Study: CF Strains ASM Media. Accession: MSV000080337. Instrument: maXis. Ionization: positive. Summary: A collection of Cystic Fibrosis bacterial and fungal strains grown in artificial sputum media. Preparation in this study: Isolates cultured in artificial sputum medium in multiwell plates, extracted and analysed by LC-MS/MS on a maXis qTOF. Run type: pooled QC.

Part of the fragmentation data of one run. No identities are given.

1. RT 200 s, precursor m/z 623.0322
125.9975 18
131.9592 18
244.9445 19
291.9501 20
354.0229 22
393.9693 27
413.9777 33
415.9667 35
456.0011 29
477.9893 40
508.8658 20
540.0026 100
558.0159 62
623.0278 83

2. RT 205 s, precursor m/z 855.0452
95.9565 11
293.0180 17
295.0114 27
313.0031 13
314.9962 100
315.9991 14
317.0062 10
447.1037 9
493.8625 10
568.5308 11
585.0107 12
619.0358 9
620.9909 17
790.9400 9

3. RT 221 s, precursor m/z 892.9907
156.0134 52
285.0207 45
287.0235 30
307.0051 100
308.9984 31
328.9828 49
330.9817 25
469.4947 19
606.9731 49
624.9928 45
626.0009 20
626.9858 33
646.9738 26
648.9625 20

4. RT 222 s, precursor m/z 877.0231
145.1043 4
307.0031 100
308.0060 15
309.0005 35
309.9982 5
311.0088 3
311.9384 3
318.8541 5
328.9818 4
360.9877 3
592.9991 5
624.9999 4
633.0715 3
648.9628 3

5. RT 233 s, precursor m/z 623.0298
206.9731 33
290.9277 58
349.9579 24
393.9723 24
455.9984 30
458.0048 32
458.9948 28
475.9998 32
477.9933 38
478.9841 27
540.0054 100
541.0082 32
558.0124 31
623.0281 81

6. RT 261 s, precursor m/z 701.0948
311.0876 4
312.9115 3
333.0630 39
334.0661 7
335.0621 4
349.0206 3
355.0451 100
356.0504 14
357.0404 9
357.0741 3
391.0117 3
447.0026 2
464.9997 3
663.1031 3

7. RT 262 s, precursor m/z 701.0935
156.0149 3
333.0621 36
334.0698 16
335.0601 4
336.0638 3
354.9899 3
355.0454 100
356.0479 17
357.0450 8
385.0497 4
390.0495 3
394.1865 3
447.0319 3
665.1008 3

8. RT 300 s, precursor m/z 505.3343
117.0724 13
120.0821 8
164.9332 12
233.1321 9
278.1791 10
303.0187 9
304.9388 12
329.1585 9
337.9475 8
338.8581 10
340.1400 10
360.0477 11
373.0284 6
505.3333 100

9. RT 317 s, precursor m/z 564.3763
115.0391 21
155.9231 20
166.9870 20
306.8684 22
316.9684 26
361.8682 21
362.9240 31
364.9869 24
384.9355 24
421.7745 24
455.7320 22
474.5429 30
506.0630 20
564.3813 100

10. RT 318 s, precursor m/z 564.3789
86.0964 34
177.0045 38
224.8957 31
275.1473 27
288.9471 36
320.7024 30
388.9277 35
434.0195 29
448.4875 30
463.0430 27
501.5299 34
542.0110 30
561.3774 23
564.3847 100

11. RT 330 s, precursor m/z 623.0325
116.9186 8
188.9796 8
289.9465 10
322.1049 100
323.1101 32
393.9659 11
413.9818 13
455.9844 11
477.9945 14
540.0032 27
541.0116 11
558.0150 15
602.7829 7
623.0301 30

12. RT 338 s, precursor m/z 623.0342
131.0021 21
177.9076 25
201.7702 22
246.9276 20
371.9738 21
393.9785 32
410.9614 23
475.9929 23
477.0000 20
477.9914 23
540.0085 59
558.0114 27
621.4178 90
623.0349 100

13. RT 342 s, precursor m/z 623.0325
264.9301 22
270.9201 23
304.2486 26
331.9596 24
372.7485 28
413.9662 33
415.1952 22
454.8159 23
455.9800 22
477.9913 31
540.0078 100
558.0126 41
621.4009 49
623.0302 75

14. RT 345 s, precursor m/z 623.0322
132.0826 27
168.0083 30
186.9628 28
279.0186 29
332.9561 31
429.6985 28
455.9898 47
475.9881 32
477.9979 31
540.0049 100
558.0192 45
619.3768 36
621.4294 28
623.0352 95

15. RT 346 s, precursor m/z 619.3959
191.9589 44
204.9761 44
268.9846 46
289.9514 79
290.9271 67
391.9756 44
415.9705 51
455.9838 100
476.0509 47
477.9888 64
540.0140 92
558.0220 63
558.0710 54
619.3943 64

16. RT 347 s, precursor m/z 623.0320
257.1707 16
332.9489 17
411.9811 16
424.3134 15
431.1254 15
476.0097 20
477.9890 37
515.6912 15
540.0084 31
558.0066 22
585.1493 16
619.3984 16
621.4102 26
623.0355 100

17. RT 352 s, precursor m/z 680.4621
131.0042 29
232.8373 29
260.0508 26
298.9459 21
312.1278 23
324.2219 22
351.7638 21
426.6833 28
475.1795 26
566.0495 33
590.9963 23
675.8843 28
678.4034 25
680.4636 100

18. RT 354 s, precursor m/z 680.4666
112.0841 39
131.0064 34
173.1172 45
316.0842 39
335.8787 42
336.1217 57
337.1915 44
385.2708 40
456.8867 33
526.1896 36
561.6409 46
622.0190 34
623.0381 42
680.4726 100

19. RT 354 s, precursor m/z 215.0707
98.9983 58
128.9916 38
130.9700 38
131.0019 53
149.0092 43
156.0844 23
167.0769 41
170.0577 33
184.1142 100
204.0607 44
212.1064 42
212.1353 37
213.1122 26

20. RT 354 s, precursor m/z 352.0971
184.1135 13
212.1084 16
240.0690 17
258.0832 13
268.0976 100
269.0952 12
269.1331 9
276.0899 14
279.1082 8
298.0776 25
316.0882 26
317.0814 8
328.0781 9
334.0989 11

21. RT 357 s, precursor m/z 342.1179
51.9430 9
184.1170 17
256.0623 9
268.0970 100
268.1359 17
269.1056 9
270.9197 12
276.0897 14
303.1154 9
305.0862 10
314.0798 16
316.0856 10
328.1076 14
340.1288 11

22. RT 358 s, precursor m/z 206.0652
85.0005 23
105.9883 20
111.0866 31
117.0690 20
130.9995 29
135.0874 33
135.9668 21
166.0992 25
170.0057 11
184.1153 100
184.9350 11
185.1189 21

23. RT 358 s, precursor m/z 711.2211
130.9813 6
280.1017 5
316.1404 6
336.1213 57
337.1255 16
338.1287 7
372.1608 6
398.0909 100
399.0941 32
400.0867 8
416.1003 99
417.1019 20
418.1152 8
711.2158 14

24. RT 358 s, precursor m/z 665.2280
107.0531 11
129.1021 11
275.0182 10
301.8637 10
336.1198 40
336.1667 12
337.1342 11
352.0961 100
353.1011 26
354.0924 41
366.1341 10
443.1230 11
503.9939 10
528.1013 10

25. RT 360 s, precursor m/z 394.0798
123.1179 11
202.8925 10
212.1157 8
237.0826 14
276.0956 10
297.9672 9
308.0847 13
334.1078 10
336.1190 100
337.1214 16
339.0410 11
342.0747 11
377.2288 9
379.3242 10

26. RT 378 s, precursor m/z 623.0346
115.0881 27
199.2283 22
226.9990 23
228.9800 25
289.9412 27
402.2747 23
475.9935 25
477.9875 83
479.0000 28
500.0659 24
540.0027 89
558.0135 34
620.3762 26
623.0317 100

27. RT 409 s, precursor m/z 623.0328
289.9468 33
333.0794 27
351.9577 31
391.9638 38
393.9793 27
421.9703 28
457.9884 48
475.9945 28
477.9897 76
512.0007 27
540.0076 69
558.0158 72
620.3759 32
623.0280 100

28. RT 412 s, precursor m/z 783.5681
146.9874 12
164.9253 10
177.0174 11
184.0753 100
185.0782 10
269.2307 9
353.0919 12
385.1104 11
427.1100 9
434.6941 9
435.9715 12
582.9194 9
722.4891 16
745.0338 12

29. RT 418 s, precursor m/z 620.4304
125.9944 34
168.0084 27
287.9477 30
288.8796 28
289.9448 26
331.1054 35
413.9746 34
455.9985 28
475.9953 34
477.9888 27
492.9441 27
540.0125 100
541.0120 51
558.0203 28

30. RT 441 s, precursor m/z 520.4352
129.1385 10
135.0114 12
145.1043 11
149.0190 9
242.2840 100
243.2856 22
244.2887 18
261.2769 10
289.1127 14
301.1431 10
325.0673 7
483.0071 8
485.2902 12
518.3219 9

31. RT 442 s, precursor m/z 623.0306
208.9598 27
218.0094 22
264.2617 38
285.9510 27
341.2262 23
413.9786 31
476.0004 23
477.9954 46
520.5010 21
540.0015 90
558.0171 31
620.0005 21
621.4566 23
623.0331 100

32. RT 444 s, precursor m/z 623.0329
123.1224 30
269.9371 32
273.8661 32
364.7211 32
411.9812 32
415.9690 34
455.9851 30
475.9912 43
477.9893 47
539.9998 70
558.0346 33
559.0155 29
621.4038 36
623.0311 100

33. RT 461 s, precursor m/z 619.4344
86.1001 62
176.0669 48
186.0102 62
221.8092 51
248.9055 53
284.9436 49
311.9772 51
335.6751 53
350.9482 55
411.9994 61
412.3002 51
478.0028 62
540.0107 91
619.4388 100

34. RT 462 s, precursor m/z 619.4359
184.0686 32
248.9838 26
264.2674 28
288.1603 28
291.9622 26
334.8886 35
394.0485 26
477.9964 46
523.4346 28
540.0004 53
558.0184 39
592.0891 37
617.2662 32
619.4380 100

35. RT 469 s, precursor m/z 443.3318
97.0637 9
100.9921 9
105.0737 9
115.0988 12
146.0204 10
162.9480 10
171.0884 10
178.9111 8
252.1492 9
274.1623 6
314.9720 6
343.0904 5
400.2522 12
443.3302 100

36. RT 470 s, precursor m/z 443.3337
81.0722 10
125.0067 7
137.1495 10
191.0074 11
213.0138 9
227.0564 8
247.0807 11
256.8746 6
387.2247 6
440.0497 5
441.3016 6
443.3343 100

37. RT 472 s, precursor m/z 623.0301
126.0535 27
307.9039 23
331.9599 37
373.9626 24
393.9675 43
439.4329 25
455.9899 37
478.9883 26
516.4280 23
540.0029 38
558.0122 35
558.1189 23
621.4425 27
623.0321 100

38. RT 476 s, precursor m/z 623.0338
109.1076 26
123.1182 26
227.9319 22
242.2831 24
264.2697 22
292.3024 25
393.9703 34
475.9963 26
477.9933 45
540.0063 100
541.0015 27
558.0097 21
572.1442 24
623.0361 83

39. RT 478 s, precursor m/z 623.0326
173.0232 43
198.8667 39
245.9351 38
264.2704 54
283.9612 35
373.9583 49
415.9621 58
475.9918 51
477.9792 60
479.7623 45
526.8651 37
540.0060 82
619.4217 36
623.0366 100

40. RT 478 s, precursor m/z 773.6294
111.1182 13
129.1046 13
146.9828 17
184.0740 100
185.0776 17
195.0060 14
252.2693 19
264.2703 23
283.2831 13
344.3250 14
562.5547 17
574.5485 31
592.5478 16
629.5580 15

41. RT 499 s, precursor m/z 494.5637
95.0551 9
164.9357 12
197.0821 11
242.2811 10
248.0561 8
249.1593 10
252.0544 9
311.2855 10
326.9261 8
363.1735 18
372.6828 8
442.2283 10
491.3428 10
494.5649 100

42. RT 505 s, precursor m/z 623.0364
82.9479 61
217.1243 51
264.2688 100
272.1488 61
283.2801 67
373.9589 48
393.9691 44
415.9616 50
477.8926 62
477.9859 46
478.0577 50
509.5533 44
540.0099 82
623.0311 73

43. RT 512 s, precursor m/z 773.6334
147.0672 15
184.0760 100
185.0926 16
270.3250 16
292.2715 18
385.2673 29
574.5468 27
592.5760 24
629.5408 23
631.5795 21
633.5700 17
634.5831 34
640.8377 18
754.6143 32

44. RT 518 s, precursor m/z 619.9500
98.0592 62
144.1003 55
146.1117 50
173.1165 59
175.1371 77
184.0773 56
231.1177 49
264.2654 100
282.2800 56
319.0031 49
365.3781 46
489.0107 47
565.1089 46
617.5159 84

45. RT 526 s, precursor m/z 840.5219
164.0106 13
184.0751 100
185.0773 25
267.2714 14
577.5098 15
579.5361 13
580.5349 12
723.4921 18
724.4873 15
749.5187 14
778.6194 19
782.5672 21
783.5593 13
838.5208 22

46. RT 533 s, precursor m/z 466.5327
89.0615 10
118.0821 10
123.1224 15
132.9521 13
138.1288 11
167.0075 10
177.0176 10
178.9987 10
195.1169 14
207.0646 12
269.0223 12
286.9737 10
464.0229 11
466.5345 100

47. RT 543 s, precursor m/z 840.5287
86.0984 14
124.0773 14
184.0745 100
185.0780 21
204.0872 24
247.9752 13
262.0586 16
306.9784 13
578.5225 12
579.5247 26
601.5336 13
723.4969 13
782.5698 26
783.5741 15

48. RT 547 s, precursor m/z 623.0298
115.0796 39
149.1404 39
242.2998 51
252.2701 62
264.2728 91
282.2783 68
285.9544 41
435.9847 41
440.4080 41
477.9863 72
540.0089 100
558.0198 50
587.6043 43
623.0385 59

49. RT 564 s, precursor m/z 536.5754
109.1053 14
209.0834 11
256.2622 32
264.2678 17
281.0411 12
281.2899 10
282.2777 19
283.7268 11
284.2956 16
300.1778 17
366.3668 12
450.1477 12
533.4925 10
536.5747 100

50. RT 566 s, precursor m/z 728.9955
86.1019 3
87.0500 3
124.9997 6
153.0029 2
184.0746 100
185.0786 7
191.1307 3
215.1453 2
339.2918 3
389.2647 2
589.5598 3
591.5524 3
713.5922 3
728.9928 3

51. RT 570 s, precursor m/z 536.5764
125.0020 13
256.2638 20
264.2724 23
270.3246 11
282.2772 20
283.2808 29
284.2954 17
284.3294 12
285.3224 12
286.0213 11
299.3067 34
408.7070 13
496.2236 11
536.5772 100

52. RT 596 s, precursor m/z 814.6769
86.0977 5
125.0017 6
133.0874 3
184.0743 100
185.0748 10
264.2668 22
265.2713 5
282.2791 7
370.3678 4
616.6016 11
617.6092 10
618.6174 4
634.6116 6
796.6777 4

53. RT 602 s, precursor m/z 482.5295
126.1650 16
196.0205 14
226.2551 14
226.2811 15
228.2289 16
229.2721 14
254.2819 33
282.3148 21
352.7379 14
464.5122 15
465.5232 15
479.6971 15
480.5514 85
482.5285 100

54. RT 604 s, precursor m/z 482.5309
205.7854 9
227.2090 11
242.2890 10
254.2897 13
255.2332 16
256.2614 17
256.2885 10
259.2909 10
283.3152 11
286.3274 11
464.5103 20
465.5276 10
480.5496 91
482.5286 100

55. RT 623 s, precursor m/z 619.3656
250.1104 29
252.2712 55
264.2665 100
268.0028 29
278.2819 41
281.2610 29
409.1495 34
418.2261 30
477.9889 33
540.0023 62
541.0024 32
557.3622 38
616.5875 62
617.5143 30

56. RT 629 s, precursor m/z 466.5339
137.1353 4
184.0713 4
206.1246 4
210.1654 4
240.2633 3
242.2788 4
271.3225 4
272.2860 4
282.3154 4
329.9091 4
338.3387 4
435.3912 4
445.2811 4
466.5351 100

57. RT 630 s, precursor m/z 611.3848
89.0709 18
113.1346 19
117.0906 27
299.3026 20
309.3266 21
310.9034 17
327.3344 47
329.3965 23
534.3512 20
551.6608 23
565.5700 72
609.2911 29
609.3441 100
609.5274 25

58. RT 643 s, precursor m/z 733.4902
51.0630 10
117.0955 15
177.1193 20
184.0742 100
185.0814 15
197.1149 11
206.1405 19
215.1660 17
231.2086 11
243.1531 11
480.2940 13
615.5004 12
619.5233 16
731.5336 11

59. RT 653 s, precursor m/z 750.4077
95.0920 15
169.1931 12
184.0734 37
308.3013 14
309.3283 12
473.8201 14
605.5554 15
606.5421 17
709.3831 100
710.3819 54
711.3771 76
712.3730 41
713.3880 14
747.4818 19

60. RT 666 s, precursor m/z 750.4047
77.0426 12
117.0906 13
184.0722 17
184.1144 11
570.5181 11
591.4749 12
688.6061 11
709.3820 100
710.3840 86
711.3788 82
712.3806 36
713.3764 17
747.4858 12
748.4964 16
